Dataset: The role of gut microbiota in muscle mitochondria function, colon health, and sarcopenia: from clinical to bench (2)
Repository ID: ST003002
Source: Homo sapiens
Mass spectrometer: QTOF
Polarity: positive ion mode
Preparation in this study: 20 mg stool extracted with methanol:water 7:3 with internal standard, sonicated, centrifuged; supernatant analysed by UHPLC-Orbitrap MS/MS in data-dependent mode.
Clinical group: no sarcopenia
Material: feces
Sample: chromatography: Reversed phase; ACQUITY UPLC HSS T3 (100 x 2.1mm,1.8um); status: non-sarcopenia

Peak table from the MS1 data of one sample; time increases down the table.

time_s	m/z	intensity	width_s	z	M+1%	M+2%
214	149.096	3.6e2	8	-	-	-
214	311.147	3.3e2	4	-	-	-
214	131.085	2.9e2	3	-	-	-
214	253.146	8.7e2	3	-	-	-
214	165.091	7.4e2	34	-	-	-
214	124.075	4.5e2	3	-	-	-
214	53.020	3.1e2	8	-	-	-
214	321.132	2.9e2	7	-	-	-
215	472.279	4.6e2	3	-	-	-
215	137.097	3.6e2	9	-	-	-
215	220.133	6.0e2	2	-	-	-
215	151.075	4.4e2	35	-	-	-
215	275.089	4.0e2	2	-	-	-
215	109.101	3.8e2	2	-	-	-
215	169.085	3.3e2	10	-	-	-
216	340.222	5.1e2	4	-	-	-
216	269.180	5.2e2	2	-	-	-
216	441.306	4.5e2	3	-	-	-
216	195.102	3.6e2	28	-	-	-
216	107.049	2.7e2	4	-	-	-
217	453.342	5.3e2	2	-	-	-
217	213.112	4.1e2	6	-	-	-
217	309.131	3.4e2	9	-	-	-
217	281.136	8.9e2	41	-	-	-
217	500.274	2.6e2	4	-	-	-
217	297.130	2.4e2	4	-	-	-
218	569.313	1.2e3	3	-	-	-
218	241.105	8.1e2	11	-	-	-
218	205.122	4.6e2	43	-	-	-
218	71.049	3.1e2	8	-	-	-
218	279.120	7.9e2	32	-	-	-
218	309.181	7.0e2	3	-	-	-
218	113.060	6.6e2	45	-	-	-
218	279.168	6.0e2	2	-	-	-
218	253.105	4.0e2	16	-	-	-
218	139.075	3.0e2	7	-	-	-
219	87.044	9.1e2	16	-	-	-
219	323.110	8.7e2	3	-	-	-
219	97.065	3.6e2	18	-	-	-
219	437.299	5.0e2	3	-	-	-
220	272.113	9.4e2	2	-	-	-
220	277.068	8.1e2	2	-	-	-
220	209.080	7.8e2	3	-	-	-
220	125.096	7.7e2	4	-	-	-
220	111.044	3.8e2	7	-	-	-
220	177.948	2.6e2	6	-	-	-
220	459.210	2.4e2	2	-	-	-
220	164.071	6.0e2	2	-	-	-
220	94.041	4.1e2	31	-	-	-
221	182.081	6.1e2	3	-	-	-
221	450.154	1.3e3	5	1	23	-
221	318.181	9.3e2	3	-	-	-
221	547.177	5.6e2	3	-	-	-
221	344.279	3.4e2	2	-	-	-
221	126.999	2.9e2	5	-	-	-
222	211.133	1.4e3	4	-	-	-
222	251.173	1.2e3	3	-	-	-
222	447.256	5.2e2	3	-	-	-
222	425.275	1.3e3	3	-	-	-
222	193.122	9.9e2	4	-	-	-
222	404.181	8.2e2	7	-	-	-
222	133.102	5.6e2	6	-	-	-
222	500.273	4.3e2	3	-	-	-
223	251.126	6.9e2	21	-	-	-
223	460.280	6.1e2	3	-	-	-
223	211.095	3.0e2	7	-	-	-
223	246.153	6.7e2	3	-	-	-
223	95.049	5.6e2	55	-	-	-
223	262.981	4.7e2	57	-	-	-
223	107.049	3.5e2	5	-	-	-
224	406.242	5.5e2	2	-	-	-
224	127.075	5.2e2	51	-	-	-
224	93.070	5.2e2	36	-	-	-
224	613.338	7.4e2	3	-	-	-
224	265.142	4.3e2	53	-	-	-
225	337.171	5.8e2	4	-	-	-
225	338.967	4.3e2	26	-	-	-
225	267.158	4.2e2	31	-	-	-
225	347.202	3.9e2	4	-	-	-
225	141.091	3.5e2	23	-	-	-
225	225.148	6.9e2	50	-	-	-
225	169.122	3.7e2	23	-	-	-
225	285.130	3.0e2	9	-	-	-
226	139.075	3.1e2	4	-	-	-
226	220.169	1.3e3	4	-	-	-
226	311.148	1.1e3	4	-	-	-
226	151.112	4.1e2	30	-	-	-
226	149.060	3.5e2	4	-	-	-
227	293.137	1.3e3	4	-	-	-
227	335.146	6.1e2	4	-	-	-
227	313.165	6.0e2	3	-	-	-
227	277.144	5.7e2	3	-	-	-
227	309.131	4.5e2	17	-	-	-
227	165.054	4.1e2	2	-	-	-
227	163.112	3.0e2	9	-	-	-
227	169.085	2.9e2	3	-	-	-
227	137.060	2.9e2	5	-	-	-
228	67.054	3.5e2	2	-	-	-
228	111.044	3.5e2	13	-	-	-
228	71.050	3.4e2	15	-	-	-
228	149.096	3.1e2	4	-	-	-
228	83.050	2.8e2	7	-	-	-
229	455.285	1.3e3	4	1	26	-
229	477.268	1.3e3	3	1	24	-
229	239.127	1.3e3	34	-	-	-
229	283.201	9.5e2	3	-	-	-
229	172.134	5.4e2	16	-	-	-
229	349.165	5.2e2	2	-	-	-
229	133.102	2.7e2	3	-	-	-
229	91.055	4.3e2	44	-	-	-
229	215.127	2.8e2	16	-	-	-
229	111.081	2.8e2	7	-	-	-
230	155.107	6.1e2	19	-	-	-
230	657.364	5.7e2	2	-	-	-
230	358.269	5.2e2	3	-	-	-
230	245.092	5.0e2	3	-	-	-
230	378.238	4.0e2	3	-	-	-
230	296.185	3.5e2	2	-	-	-
230	121.101	3.5e2	20	-	-	-
230	77.039	3.2e2	9	-	-	-
230	313.079	1.0e3	3	-	-	-
230	146.060	1.0e3	4	-	-	-
230	130.065	8.5e2	3	-	-	-
230	303.170	5.5e2	8	-	-	-
230	383.109	5.3e2	3	-	-	-
230	183.138	5.2e2	31	-	-	-
231	428.218	3.8e2	3	-	-	-
231	98.962	3.2e2	3	-	-	-
231	183.101	1.0e3	25	-	-	-
231	323.185	4.2e2	46	-	-	-
232	107.049	3.7e2	10	-	-	-
232	194.115	3.3e2	8	-	-	-
232	109.101	5.8e2	15	-	-	-
232	169.085	3.0e2	6	-	-	-
233	241.145	1.2e3	7	-	-	-
233	291.124	1.2e3	3	-	-	-
233	237.110	8.6e2	30	-	-	-
233	263.126	4.6e2	53	-	-	-
234	424.226	1.2e3	3	-	-	-
234	257.090	6.2e2	3	-	-	-
234	223.094	5.3e2	41	-	-	-
234	199.094	3.0e2	10	-	-	-
234	299.146	3.0e2	10	-	-	-
234	235.107	9.2e2	2	-	-	-
234	99.044	7.8e2	51	-	-	-
235	696.435	1.1e3	2	-	-	-
235	223.132	1.0e3	44	-	-	-
235	367.115	5.4e2	3	-	-	-
235	362.159	3.4e2	2	-	-	-
235	255.121	3.4e2	35	-	-	-
235	701.390	3.4e2	2	-	-	-
235	107.086	4.6e2	25	-	-	-
236	301.212	3.9e2	2	-	-	-
236	165.130	2.6e2	5	-	-	-
236	197.117	8.5e2	41	-	-	-
236	357.145	4.7e2	2	-	-	-
236	297.130	4.0e2	32	-	-	-
236	159.992	3.8e2	10	-	-	-
236	376.221	3.7e2	3	-	-	-
236	155.070	3.5e2	6	-	-	-
236	333.131	3.5e2	2	-	-	-
237	426.136	5.1e2	2	-	-	-
237	251.174	4.5e2	2	-	-	-
237	113.097	3.9e2	11	-	-	-
237	83.050	2.8e2	9	-	-	-
237	229.191	9.8e2	4	-	-	-
237	326.160	8.2e2	4	-	-	-
237	137.060	5.6e2	5	-	-	-
238	311.146	5.0e2	9	-	-	-
238	79.055	4.7e2	46	-	-	-
238	130.160	3.2e2	2	-	-	-
239	81.070	8.5e2	36	-	-	-
239	285.130	5.3e2	4	-	-	-
239	107.967	3.2e2	3	-	-	-
239	384.204	2.9e2	3	-	-	-
239	740.461	8.8e2	2	-	-	-
239	400.136	5.4e2	6	-	-	-
240	281.175	6.4e2	37	-	-	-
240	71.953	2.6e2	3	-	-	-
240	221.116	9.5e2	47	-	-	-
240	255.159	6.0e2	36	-	-	-
240	109.065	5.1e2	54	-	-	-
240	325.082	4.3e2	2	-	-	-
240	164.071	3.5e2	2	-	-	-
240	380.243	3.3e2	2	-	-	-
241	202.050	9.6e2	4	-	-	-
241	364.175	8.4e2	3	-	-	-
241	329.141	7.6e2	3	-	-	-
241	192.102	6.5e2	4	-	-	-
241	196.032	5.2e2	2	-	-	-
241	307.164	4.8e2	8	-	-	-
241	385.105	4.3e2	2	-	-	-
241	111.044	4.2e2	4	-	-	-
241	278.036	3.7e2	3	-	-	-
241	394.215	1.3e3	4	-	-	-
241	273.167	1.1e3	5	-	-	-
241	95.086	6.2e2	48	-	-	-
241	179.107	5.9e2	45	-	-	-
241	297.168	5.4e2	32	-	-	-
241	288.181	4.3e2	4	-	-	-
241	258.170	2.9e2	2	-	-	-
242	199.133	6.1e2	36	-	-	-
242	383.207	6.0e2	3	-	-	-
242	303.170	5.3e2	11	-	-	-
242	321.168	4.7e2	57	-	-	-
242	356.146	4.5e2	2	-	-	-
242	347.106	4.5e2	2	-	-	-
242	213.149	4.0e2	17	-	-	-
242	97.065	3.8e2	25	-	-	-
242	81.033	4.6e2	31	-	-	-
243	181.123	1.2e3	41	-	-	-
243	470.239	5.5e2	2	-	-	-
243	151.075	4.4e2	5	-	-	-
243	257.175	2.9e2	4	-	-	-
244	222.076	8.1e2	3	-	-	-
244	784.488	5.6e2	2	-	-	-
244	176.070	5.5e2	3	-	-	-
244	188.070	4.6e2	2	-	-	-
244	285.054	4.4e2	3	-	-	-
244	329.147	3.4e2	3	-	-	-
244	77.039	3.4e2	7	-	-	-
244	134.060	3.1e2	2	-	-	-
244	206.081	1.2e3	3	-	-	-
244	244.028	1.1e3	4	-	-	-
244	449.100	6.3e2	2	-	-	-
244	250.045	4.0e2	2	-	-	-
244	198.022	4.0e2	2	-	-	-
244	162.055	3.9e2	4	-	-	-
244	208.060	3.7e2	2	-	-	-
244	349.118	3.4e2	2	-	-	-
244	381.188	2.5e2	7	-	-	-
245	367.185	3.6e2	4	-	-	-
245	331.238	6.4e2	5	-	-	-
245	124.076	2.5e2	4	-	-	-
246	375.130	6.2e2	5	-	-	-
246	136.075	4.9e2	4	-	-	-
247	109.101	7.3e2	4	-	-	-
247	279.158	6.0e2	53	-	-	-
247	285.131	3.7e2	4	-	-	-
247	246.065	3.4e2	2	-	-	-
247	85.065	3.9e2	9	-	-	-
247	529.300	3.9e2	5	-	-	-
247	100.076	3.8e2	12	-	-	-
247	219.138	3.1e2	9	-	-	-
248	408.164	3.1e2	2	-	-	-
248	316.284	5.2e2	3	-	-	-
248	253.105	4.6e2	3	-	-	-
249	607.311	1.4e3	5	1	43	-
249	295.152	8.4e2	39	-	-	-
249	339.178	4.7e2	60	-	-	-
249	237.148	7.1e2	31	-	-	-
249	123.081	5.6e2	48	-	-	-
249	195.102	3.3e2	2	-	-	-
250	398.148	3.7e2	2	-	-	-
250	269.137	3.7e2	22	-	-	-
250	313.161	3.6e2	5	-	-	-
250	338.967	3.5e2	10	-	-	-
250	121.102	3.0e2	4	-	-	-
251	175.028	3.8e2	5	-	-	-
251	141.091	3.3e2	7	-	-	-
251	69.995	2.4e2	4	-	-	-
251	104.993	5.9e2	30	-	-	-
251	470.238	4.8e2	2	-	-	-
251	214.987	4.3e2	7	-	-	-
251	81.033	3.6e2	13	-	-	-
252	312.144	1.3e3	3	-	-	-
252	140.107	5.1e2	4	-	-	-
252	445.288	4.9e2	2	-	-	-
252	447.765	4.5e2	2	-	-	-
252	283.153	4.0e2	9	-	-	-
252	86.097	3.3e2	6	-	-	-
252	342.238	7.5e2	4	-	-	-
252	197.153	5.0e2	9	-	-	-
252	314.195	3.9e2	11	-	-	-
252	299.146	3.5e2	8	-	-	-
252	151.075	3.2e2	5	-	-	-
252	159.992	2.8e2	14	-	-	-
253	91.055	3.8e2	2	-	-	-
253	93.070	3.4e2	10	-	-	-
253	71.953	3.0e2	4	-	-	-
253	381.201	9.5e2	2	-	-	-
253	111.044	3.0e2	5	-	-	-
254	253.143	9.8e2	29	-	-	-
254	107.967	3.6e2	14	-	-	-
254	293.185	1.4e3	3	-	-	-
254	332.206	3.6e2	5	-	-	-
255	407.196	6.8e2	2	-	-	-
255	231.063	4.5e2	2	-	-	-
255	286.274	4.5e2	2	-	-	-
255	141.022	3.8e2	2	-	-	-
255	635.306	3.4e2	3	-	-	-
256	353.169	4.7e2	3	-	-	-
256	102.969	3.7e2	15	-	-	-
256	198.113	5.1e2	6	-	-	-
256	267.158	4.2e2	11	-	-	-
256	484.281	3.8e2	2	-	-	-
256	130.159	3.6e2	35	-	-	-
257	312.144	9.8e2	3	-	-	-
257	265.023	5.9e2	2	-	-	-
258	157.974	3.9e2	19	-	-	-
258	395.196	3.7e2	11	-	-	-
258	457.233	7.9e2	3	-	-	-
258	311.146	4.4e2	23	-	-	-
258	276.194	3.8e2	2	-	-	-
259	439.291	1.4e3	3	1	29	-
259	461.272	6.0e2	4	-	-	-
259	325.106	4.6e2	3	-	-	-
259	367.115	4.1e2	2	-	-	-
260	101.096	7.2e2	6	-	-	-
260	319.156	3.1e2	15	-	-	-
260	127.075	2.7e2	3	-	-	-
261	343.103	5.8e2	6	-	-	-
261	405.245	4.0e2	8	-	-	-
261	201.087	6.9e2	7	-	-	-
261	55.055	6.5e2	11	-	-	-
261	245.124	4.5e2	6	-	-	-
261	145.018	3.0e2	4	-	-	-
262	264.076	5.8e2	7	-	-	-
262	593.198	2.9e2	3	-	-	-
262	243.207	8.4e2	3	-	-	-
262	511.327	5.0e2	2	-	-	-
263	182.081	6.3e2	4	-	-	-
263	83.086	6.1e2	13	-	-	-
263	164.070	5.3e2	2	-	-	-
263	175.028	2.9e2	8	-	-	-
263	319.159	3.7e2	4	-	-	-
264	57.071	5.9e2	9	-	-	-
264	433.252	1.0e3	4	1	36	-
264	595.346	4.8e2	14	-	-	-
265	227.059	5.5e2	2	-	-	-
265	277.141	4.7e2	34	-	-	-
265	267.158	4.2e2	5	-	-	-
265	533.339	4.1e2	2	-	-	-
265	269.136	4.0e2	4	-	-	-
265	294.206	3.8e2	2	-	-	-
265	367.209	3.6e2	4	-	-	-
265	302.986	5.7e2	2	-	-	-
265	309.167	3.9e2	19	-	-	-
265	265.142	3.1e2	2	-	-	-
266	591.316	5.7e2	4	-	-	-
266	95.086	3.5e2	2	-	-	-
266	261.148	3.2e2	2	-	-	-
266	197.117	2.9e2	3	-	-	-
266	265.100	3.4e2	3	-	-	-
267	157.974	2.9e2	3	-	-	-
267	72.938	2.8e2	4	-	-	-
267	263.125	2.6e2	4	-	-	-
268	282.211	4.4e2	3	-	-	-
269	495.281	8.2e2	2	-	-	-
269	135.098	6.9e2	3	-	-	-
269	134.091	5.5e2	3	-	-	-
269	147.098	4.9e2	3	-	-	-
269	133.084	4.1e2	2	-	-	-
269	163.093	1.0e3	3	-	-	-
269	162.087	8.5e2	3	-	-	-
269	472.293	8.0e2	2	-	-	-
269	195.139	6.9e2	13	-	-	-
269	258.129	5.0e2	3	-	-	-
269	446.258	4.7e2	2	-	-	-
269	164.103	3.6e2	2	-	-	-
270	306.264	7.6e2	3	-	-	-
270	180.081	4.1e2	4	-	-	-
270	159.992	2.9e2	4	-	-	-
271	226.108	5.6e2	4	-	-	-
271	282.138	4.7e2	3	-	-	-
271	355.166	4.5e2	7	-	-	-
271	102.969	3.6e2	8	-	-	-
271	95.049	3.4e2	16	-	-	-
271	333.181	1.1e3	11	1	32	-
271	373.173	8.7e2	9	-	-	-
271	262.981	5.2e2	10	-	-	-
271	265.141	4.5e2	10	-	-	-
271	332.206	4.5e2	23	-	-	-
272	162.055	5.5e2	3	-	-	-
272	199.133	3.3e2	4	-	-	-
272	211.133	6.6e2	10	-	-	-
272	193.122	3.6e2	7	-	-	-
272	157.974	3.3e2	3	-	-	-
272	219.138	3.1e2	4	-	-	-
273	235.132	6.4e2	12	-	-	-
273	225.148	4.6e2	9	-	-	-
273	267.120	4.3e2	4	-	-	-
273	127.075	3.6e2	4	-	-	-
273	141.090	3.0e2	4	-	-	-
273	263.126	2.9e2	4	-	-	-
273	241.143	4.7e2	10	-	-	-
273	418.212	4.5e2	4	-	-	-
273	197.153	4.5e2	5	-	-	-
273	99.044	4.4e2	11	-	-	-
273	323.183	3.9e2	10	-	-	-
274	407.181	7.0e2	2	-	-	-
274	291.196	3.0e2	9	-	-	-
274	408.165	1.2e3	3	-	-	-
274	413.120	9.2e2	2	-	-	-
274	351.191	8.5e2	5	-	-	-
274	255.159	4.4e2	11	-	-	-
274	373.126	4.3e2	2	-	-	-
274	381.188	2.8e2	9	-	-	-
275	309.168	4.5e2	9	-	-	-
275	213.149	4.5e2	10	-	-	-
